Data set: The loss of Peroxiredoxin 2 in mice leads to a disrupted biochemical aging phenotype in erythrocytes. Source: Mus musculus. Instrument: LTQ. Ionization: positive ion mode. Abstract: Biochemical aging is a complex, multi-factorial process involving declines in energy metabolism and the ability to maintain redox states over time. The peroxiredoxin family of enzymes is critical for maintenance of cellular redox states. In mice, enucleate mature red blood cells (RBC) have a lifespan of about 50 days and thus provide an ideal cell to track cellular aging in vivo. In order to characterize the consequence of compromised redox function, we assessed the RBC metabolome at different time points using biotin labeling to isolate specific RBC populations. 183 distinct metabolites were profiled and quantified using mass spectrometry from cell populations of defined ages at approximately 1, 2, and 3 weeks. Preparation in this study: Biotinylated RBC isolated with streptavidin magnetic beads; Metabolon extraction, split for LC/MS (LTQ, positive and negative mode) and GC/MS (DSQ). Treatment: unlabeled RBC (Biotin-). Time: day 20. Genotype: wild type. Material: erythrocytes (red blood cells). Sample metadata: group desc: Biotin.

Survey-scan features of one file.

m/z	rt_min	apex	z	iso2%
514.1	5.50	1.7e4	-	-
434.3	5.51	6.8e4	-	-
516.3	5.51	5.7e4	-	-
560.3	5.51	5.6e4	1	-
554.3	5.51	3.7e4	-	-
517.5	5.51	3.2e4	-	-
798.5	5.51	2.5e4	-	-
709.3	5.51	1.6e4	-	-
230.2	5.51	1.5e4	-	-
163.3	5.51	1.2e4	-	-
477.5	5.52	6.4e4	-	-
476.3	5.52	6.3e4	-	-
404.2	5.52	3.8e4	-	-
864.4	5.52	3.1e4	-	-
499.5	5.52	2.2e4	-	-
801.9	5.52	2.0e4	-	-
493.9	5.52	1.9e4	-	-
842.6	5.52	5.3e4	-	-
744.5	5.52	2.7e4	-	-
261.4	5.52	1.4e4	-	-
619.5	5.52	1.3e4	-	-
208.2	5.53	2.7e4	-	-
408.3	5.53	2.5e4	-	-
826.6	5.53	2.1e4	-	-
337.3	5.54	5.1e4	-	-
466.1	5.54	5.0e4	-	-
688.4	5.54	4.7e4	-	-
315.2	5.54	4.1e4	-	-
572.2	5.54	3.2e4	-	-
848.5	5.54	3.1e4	1	-
844.6	5.54	2.7e4	-	-
600.4	5.54	2.3e4	-	-
710.3	5.54	2.3e4	-	-
764.0	5.54	2.3e4	-	-
797.9	5.54	2.2e4	-	-
886.4	5.54	2.2e4	-	-
876.5	5.54	2.0e4	-	-
866.6	5.54	2.0e4	1	-
573.4	5.54	1.9e4	-	-
621.4	5.54	1.8e4	-	-
